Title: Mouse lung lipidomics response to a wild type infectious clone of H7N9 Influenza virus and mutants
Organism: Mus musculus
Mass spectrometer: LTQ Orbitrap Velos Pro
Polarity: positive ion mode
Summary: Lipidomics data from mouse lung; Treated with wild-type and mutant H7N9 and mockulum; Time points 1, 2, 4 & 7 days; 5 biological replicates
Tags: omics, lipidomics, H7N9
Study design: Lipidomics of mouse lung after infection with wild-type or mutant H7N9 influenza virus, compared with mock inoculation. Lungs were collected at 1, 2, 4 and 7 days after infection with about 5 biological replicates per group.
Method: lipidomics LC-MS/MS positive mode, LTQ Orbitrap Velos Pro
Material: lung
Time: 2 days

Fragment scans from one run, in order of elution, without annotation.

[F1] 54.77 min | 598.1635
149.0440 158
151.0406 29
221.0832 239
222.0835 49
223.0793 104
239.0932 107
240.0940 33
241.0901 50
281.0497 105
282.0504 47
283.0471 61
285.0080 128
286.0085 56
287.0053 113
299.0600 141
300.0607 59
301.0572 103
346.9715 31
355.0680 606
356.0688 333
357.0657 999
401.9833 24
402.9807 94
415.0351 37
416.0341 33
417.0328 130
420.9906 56
491.0479 43

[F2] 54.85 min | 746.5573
184.0233 140
577.5626 58
603.6133 88
604.6462 148
605.5824 999
606.3483 43
703.4896 78

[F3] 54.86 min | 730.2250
124.9991 24
146.9810 37
184.0724 999
237.0780 613
255.2301 40
266.2831 47
309.2768 38
311.0959 105

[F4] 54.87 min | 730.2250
184.0397 283
237.0018 202
238.0193 25
238.9945 23
255.2164 58
309.1783 49
311.0793 80
366.3608 24
385.1710 22
445.2246 22
579.1997 64
588.6537 205
589.6351 117
631.6570 54
632.5424 32
653.2228 138
670.4846 172
671.5199 40
680.0085 26
681.2015 999
711.7251 59
712.7288 50

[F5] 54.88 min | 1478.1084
337.2418 48
685.6339 60
718.6471 388
720.5826 86
732.5968 119
733.7041 103
734.6731 602
736.6747 83
744.6296 999
746.6022 62
747.8530 73
756.5348 67
758.7139 122
760.7817 292
761.5769 51
803.7091 58
826.1104 58
830.0419 55
850.1534 50
915.6453 56
917.6897 271
927.5437 47
943.8463 115
1348.0646 61
1419.1764 46
1432.0875 55
1459.8990 55
1460.9233 46

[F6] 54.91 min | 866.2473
267.0367 189
281.0758 177
282.0516 130
283.1071 118
355.0244 793
356.0731 475
357.0729 542
371.0413 264
372.1639 124
373.0672 251
429.1084 186
430.1900 155
431.1304 476
445.2319 229
446.3152 218
447.1677 423
448.1661 126
503.1889 206
504.1362 109
505.1775 223
521.2637 112
579.2357 384
783.5538 300
784.6852 168
806.7260 124
816.6490 313
817.3256 999
831.1559 544

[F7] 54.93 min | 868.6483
183.9660 105
343.0598 120
355.2582 179
357.0947 299
358.0767 146
373.1649 104
439.1615 105
447.3238 149
448.1366 158
480.3121 130
530.6179 105
575.8112 102
584.4148 123
612.3707 115
627.7007 144
683.7228 999
685.5763 200
757.7094 162
781.0922 161
783.7322 959
808.7327 453
809.5896 387
810.7310 986
818.5404 367
819.3508 351
832.4576 116
833.3667 229
850.7617 646

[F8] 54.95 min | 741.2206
164.0246 85
362.3058 23
363.4016 24
378.4247 42
379.3300 94
380.3754 68
484.3143 22
577.6271 31
594.2783 21
599.5682 516
600.5834 999
601.5427 24
616.5226 29
617.6093 75
618.6185 35
642.6410 21
643.6635 28
681.5164 168
682.5706 90
695.6367 22
696.9578 75
697.5590 842
698.5358 510
722.6990 66
723.6628 76

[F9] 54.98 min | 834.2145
146.9811 84
149.0440 64
184.0723 506
223.0624 217
225.0419 120
266.9973 54
281.0498 214
285.0083 355
297.0811 33
299.0604 293
341.0164 208
355.0682 999
359.0269 315
371.0997 45
429.0870 99
628.5383 22
650.5164 133
651.5212 30
774.5099 21

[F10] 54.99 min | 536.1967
147.0650 50
149.0442 593
167.0546 135
207.0317 31
209.0108 21
221.0834 999
223.0624 118
225.0419 384
239.0938 513
265.2707 20
281.0500 680
285.0083 74
295.1021 32
299.0606 882
326.9642 54
341.0166 116
344.9751 203
355.0686 119
359.0272 175
415.0351 298

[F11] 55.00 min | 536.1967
221.0353 943
221.7589 28
239.0564 25
281.0284 301
295.0754 73
299.0249 21
355.0642 140
429.1308 82
503.1354 410
517.1904 362
519.1292 999

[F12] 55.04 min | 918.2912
282.2463 79
368.0821 115
470.3562 69
548.9368 106
579.3696 80
594.7826 101
622.9477 84
637.1619 120
639.1260 123
698.1932 102
711.0070 177
733.7981 82
735.5558 186
756.5616 764
773.6353 166
781.9611 74
782.6702 377
783.5646 114
798.7388 77
801.5756 64
831.7013 74
833.6832 999
836.5304 74
856.5564 126
858.7008 391
882.5485 240
899.8524 105
900.8073 264

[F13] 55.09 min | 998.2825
266.9870 48
281.0164 199
299.1035 44
341.0414 50
355.1422 359
370.2479 196
371.2706 187
429.1105 450
445.2187 236
446.8174 64
503.1843 425
507.1517 85
519.2231 147
725.3788 108
771.0726 44
783.7634 54
790.7354 66
831.2589 54
846.9438 46
854.8035 87
859.8862 66
949.6035 44
961.7166 138
963.2301 999
964.3198 51
979.9805 47
980.9227 66
982.1588 63

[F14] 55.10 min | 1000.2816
251.0304 129
266.0027 159
266.9863 118
281.0509 168
342.0375 167
355.0665 180
356.1524 230
357.1039 196
371.0518 274
373.1050 100
429.1903 263
430.1046 170
431.2329 360
504.2683 157
505.2245 611
520.3824 96
522.0986 119
655.7446 150
669.3011 111
718.6492 94
782.7440 92
925.3751 86
940.6179 96
964.7446 339
965.3683 999
973.6438 109
981.8650 141
982.8029 89

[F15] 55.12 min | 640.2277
207.0507 30
237.0723 999
237.7846 38
311.1212 151
355.1084 45
369.1362 20
371.1341 132
385.1259 61
445.1132 21
459.1781 46
533.1484 31

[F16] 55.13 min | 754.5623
93.0696 44
95.0854 42
146.9810 506
184.0720 105
195.8182 30
208.2539 30
227.2886 34
266.2825 61
267.2865 99
315.2340 32
364.2577 124
365.2640 167
366.2649 57
389.3031 482
390.3069 999
391.3097 856
417.5089 31
433.2282 31
439.9860 30
549.4851 188
571.4663 647
630.2937 31
649.5353 30
676.5689 33
695.4448 234
695.5452 78
701.5209 30
736.5429 58

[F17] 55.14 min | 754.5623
266.3201 30
267.3015 35
364.2770 799
365.2604 999
366.2490 510
389.2861 245
390.3109 503
391.3007 410
571.5000 43
613.5808 167
694.5825 39
695.5284 277
735.5879 43
736.6351 423

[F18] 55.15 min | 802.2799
184.0284 632
266.8916 160
281.0711 201
296.9535 110
341.0185 173
355.1376 387
371.1070 543
385.3342 151
387.3178 108
390.2798 650
413.3354 290
416.3165 436
418.3179 591
429.1300 435
445.1552 791
519.1512 175
595.1830 124
660.6776 190
661.7035 128
677.4856 148
742.4802 417
743.5497 398
744.6682 389
757.5544 137
758.6072 642
759.5741 246
783.6720 236
784.6467 999

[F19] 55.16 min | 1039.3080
326.2939 268
406.2762 345
537.4320 449
567.5422 383
661.1332 301
681.9526 594
683.7001 527
700.1312 435
770.9832 392
795.0625 426
807.8928 553
808.8215 348
817.2924 319
823.6368 543
832.3306 377
851.8713 332
921.6981 421
945.7174 357
948.9940 300
952.5734 328
961.5400 292
986.0607 798
986.8878 301
992.9569 295
993.6079 508
1020.8175 769
1021.8802 999
1022.7527 689

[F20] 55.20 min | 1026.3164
267.0000 140
280.9652 596
325.0272 58
341.0711 311
355.0457 595
371.0711 257
415.0379 56
429.1138 860
445.1439 99
503.1095 999
519.3736 98
577.2438 47
582.3912 41
653.2399 49
715.5819 89
741.3380 54
773.0190 51
789.0676 40
798.7893 56
861.4010 46
924.9834 56
946.7595 41
962.4148 68
963.2961 192
965.8450 49
990.8389 59
1007.9344 308
1008.8348 203

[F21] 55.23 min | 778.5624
183.9991 34
385.3135 218
386.2882 385
387.3015 267
389.3474 211
390.2913 500
391.3531 36
392.3129 765
393.3043 999
394.2932 529
637.6188 124
734.4972 27
759.6196 88
760.6313 398

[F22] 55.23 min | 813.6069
124.9993 39
184.0724 999
185.0761 219
186.0768 111

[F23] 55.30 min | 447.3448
85.1135 155
99.0863 149
141.0522 670
148.9628 63
289.0706 999
289.7679 27
307.1181 361
431.1074 48

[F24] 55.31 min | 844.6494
184.1193 197
281.0010 160
341.0634 95
355.1596 193
371.1154 197
429.1316 200
445.2916 161
479.4131 98
491.0845 143
502.9313 310
504.4391 98
543.5953 92
563.2119 507
564.2545 104
581.2742 143
588.3867 164
595.1272 121
637.1378 212
651.2574 91
659.5155 999
703.7384 717
784.7451 332
785.5830 367
786.6582 628
801.7655 111
808.5236 123
809.8809 163
826.6143 936

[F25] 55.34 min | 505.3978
223.1632 65
239.2891 51
281.0683 254
282.0721 213
283.1175 485
283.9999 56
323.2447 47
337.3969 93
343.2150 48
361.2256 56
364.3466 49
375.4342 45
400.9864 72
415.1594 47
417.0191 331
421.4721 53
429.4918 60
446.5147 82
447.3917 506
448.4526 46
459.4308 71
460.4240 497
463.3921 122
469.5152 69
486.5288 183
487.5965 999
488.3704 269
489.1200 490

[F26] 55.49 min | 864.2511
183.9821 999
184.9873 150
262.0185 226
266.9145 153
280.8983 186
341.0079 117
355.0444 826
357.1022 99
371.1543 313
373.0939 98
429.1059 389
430.1963 69
431.0718 130
445.1882 252
447.1689 121
502.9926 269
519.0767 95
576.9496 166
678.6272 140
679.6493 95
776.5602 76
782.5522 864
804.6395 76
805.5597 152
815.0748 684
829.3561 266
845.6777 221
846.7493 192

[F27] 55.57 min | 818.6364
183.9865 999
355.0665 35
429.0940 41
503.1269 46
508.5083 27
519.1821 32
550.3795 135
633.6010 369
634.6093 26
635.5549 29
639.2087 57
667.3086 26
675.7561 40
676.6285 182
677.6147 472
694.4370 43
695.6326 54
741.0802 27
755.6865 28
757.8469 35
758.6001 274
759.5758 422
760.6321 350
774.5128 237
775.5811 294
799.7826 29
800.6892 221
801.6393 27

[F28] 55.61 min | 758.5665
184.0058 946
281.0403 37
294.2827 223
296.2508 20
502.9817 52
573.5941 30
574.5414 116
575.5501 54
603.5334 23
617.6125 98
659.6097 35
660.6417 28
697.5883 101
698.5398 999
699.5139 489
740.6862 28

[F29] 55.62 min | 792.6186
91.0539 20
95.0853 24
120.9658 77
164.0076 228
184.0724 518
341.3037 34
354.2785 22
629.5466 113
650.5133 26
651.5311 999
733.5106 33
749.5052 122

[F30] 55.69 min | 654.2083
95.0853 21
149.0442 47
221.0836 36
223.0626 475
225.0419 102
281.0500 357
285.0085 81
297.0813 97
299.0606 462
355.0685 999
359.0271 21
371.0993 24
475.0012 30

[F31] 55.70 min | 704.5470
97.1011 22
109.1009 21
184.0725 999
185.0761 89
266.2835 45
267.2867 60
313.2726 118
314.2759 171
315.2786 90
339.2885 581
340.2918 987
341.2944 654
364.2596 118
365.2628 161
366.2657 96
391.2782 26
686.5367 41

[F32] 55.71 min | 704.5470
184.0324 114
313.2806 24
314.2794 35
339.3069 166
340.3052 303
341.3123 201
364.2931 645
365.2855 999
366.2395 543
366.9606 37
390.3031 111
391.2878 186
392.3014 120
686.6017 414

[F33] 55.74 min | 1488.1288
363.2762 46
571.6553 138
573.4490 95
727.7478 48
728.7164 105
735.9537 61
746.7990 240
754.6262 587
756.0338 87
756.6929 999
771.2341 113
810.9237 70
811.8807 89
812.6954 92
868.1428 162
934.0054 157
1033.1243 109
1231.0663 163
1347.1879 60
1452.4530 43
1470.1332 173

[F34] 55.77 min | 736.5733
124.9992 26
184.0724 999
185.0761 238
186.0767 111

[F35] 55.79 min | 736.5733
184.0433 999
185.0137 325
186.0499 109

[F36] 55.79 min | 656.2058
149.0443 73
221.0834 41
223.0626 553
224.0629 148
225.0576 216
226.0422 31
227.0379 47
237.0777 44
266.9957 21
281.0500 343
282.0508 146
283.0471 230
285.0088 72
286.0106 45
287.0058 53
297.0809 91
298.0816 43
299.0600 388
300.0611 193
301.0578 329
355.0684 634
356.0692 405
357.0662 999
361.0247 20
402.9794 36
417.0324 22
476.9986 56

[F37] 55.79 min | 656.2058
223.1365 30
281.0161 519
282.0442 236
283.0397 475
297.0444 309
298.0672 176
299.0625 377
299.9637 52
301.0867 74
355.0768 624
356.0625 440
357.0522 999
357.9465 25
371.1475 165
372.1729 92
373.0810 296
374.2062 42
375.0552 85
565.0800 88
578.4110 119
579.1641 545
581.1601 123
596.3479 75
597.1381 317
607.2603 57
637.9948 30
639.0914 162
640.1219 50

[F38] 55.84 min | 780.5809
389.3112 44
390.2954 210
391.2928 246
392.2674 101
637.6965 21
638.8492 80
639.5953 999
640.2958 35
721.5322 64
761.6483 21
762.5985 66

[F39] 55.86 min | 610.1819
149.0443 165
167.0547 37
221.0835 275
225.0419 25
239.0940 132
266.9980 47
281.0501 148
285.0086 303
299.0607 204
344.9753 48
355.0685 999
400.9834 125
415.0351 101
418.9940 65

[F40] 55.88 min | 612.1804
149.0443 248
151.0410 54
167.0547 57
221.0835 319
222.0838 93
223.0798 135
239.0939 164
240.0948 52
241.0908 66
266.9980 48
281.0501 138
282.0510 58
283.0472 100
285.0085 301
286.0088 120
287.0056 215
299.0607 179
300.0613 87
301.0579 136
346.9730 50
355.0687 648
356.0693 415
357.0664 999
400.9831 45
401.9832 44
402.9811 148
417.0332 114
420.9919 90

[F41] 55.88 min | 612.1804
221.1213 58
222.1106 27
223.1643 29
267.0284 27
269.0346 20
281.1129 62
282.1049 36
283.1057 46
355.1607 783
356.1371 696
357.0889 999
357.8215 76
371.1359 42
372.1360 43
373.1147 61
578.2183 31
579.2000 103
594.2525 25
595.1979 34

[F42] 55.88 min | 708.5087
184.0725 28
439.2016 198
495.2637 999
551.3260 511
607.3884 114

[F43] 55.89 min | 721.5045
184.0723 999
185.0760 231
186.0765 107

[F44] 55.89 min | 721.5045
184.0390 999
184.9696 366
185.9690 126
483.3996 26
551.5284 22
552.5901 127
578.6841 55
580.6547 236
597.6154 67
633.5979 24
661.5312 66
663.6088 47
665.5591 21
676.7188 28
703.7271 100

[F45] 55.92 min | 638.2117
281.0841 60
283.1793 35
297.0956 45
309.2957 25
310.3706 21
311.2762 30
339.1651 28
355.0303 68
371.1350 63
429.0778 312
503.2377 93
518.9976 999
550.1690 23
560.5600 24
561.2771 20
581.3679 60
582.3434 27
592.6633 37
619.6802 54
621.1079 484

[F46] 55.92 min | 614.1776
149.0442 207
151.0408 106
221.0834 204
222.0837 92
223.0798 210
239.0934 93
241.0907 91
281.0492 59
283.0473 142
285.0080 125
286.0088 109
287.0055 262
288.0056 97
289.0023 74
299.0612 68
300.0613 78
301.0578 185
303.0557 57
355.0681 224
356.0691 272
357.0661 999
358.0666 415
359.0640 538
402.9806 87
404.9785 94
417.0330 68
419.0323 86
422.9882 58

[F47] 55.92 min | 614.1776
221.1012 36
223.0388 35
268.9628 26
281.0073 29
282.0573 22
283.0315 70
284.0313 20
285.1078 20
355.0930 219
356.0932 301
357.0835 999
358.0772 523
359.0687 549
359.8096 21
373.1062 56
374.0694 32
375.0610 28
580.1092 21
581.1312 108
596.3480 24
597.1954 51

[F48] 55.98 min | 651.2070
143.0746 109
157.0296 126
169.0829 112
184.0895 279
313.1961 128
339.3708 104
341.3459 639
355.1165 123
368.9662 151
377.3075 351
393.4107 190
395.3877 266
517.9931 134
519.0876 237
554.2986 189
563.2903 114
573.4935 113
580.6142 135
588.4813 138
590.6301 147
593.5686 274
594.7350 363
595.6006 246
605.6387 330
606.4244 218
632.8795 735
633.6367 999
634.5787 132

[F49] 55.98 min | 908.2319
149.0443 163
184.0711 28
221.0832 23
223.0629 153
225.0423 92
266.9969 72
268.9754 32
281.0499 239
285.0085 512
299.0605 348
305.9799 93
339.0340 25
341.0167 270
344.9714 21
355.0685 999
359.0272 383
371.1042 42
415.0387 29
429.0875 79

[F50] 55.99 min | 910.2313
149.0443 298
223.0628 145
225.0428 327
266.9956 121
281.0505 379
282.0536 137
283.0164 116
283.0468 160
285.0081 999
286.0081 251
287.0069 342
299.0602 354
300.0642 134
301.0569 163
305.9847 67
337.7598 78
341.0161 260
342.0141 106
355.0686 520
356.0691 216
357.0651 317
359.0278 402
360.0264 160
361.0259 240
373.4444 75
389.7933 63
540.0832 64
612.1754 67

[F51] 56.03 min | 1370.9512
981.8468 229
1006.0463 999
1106.9628 792
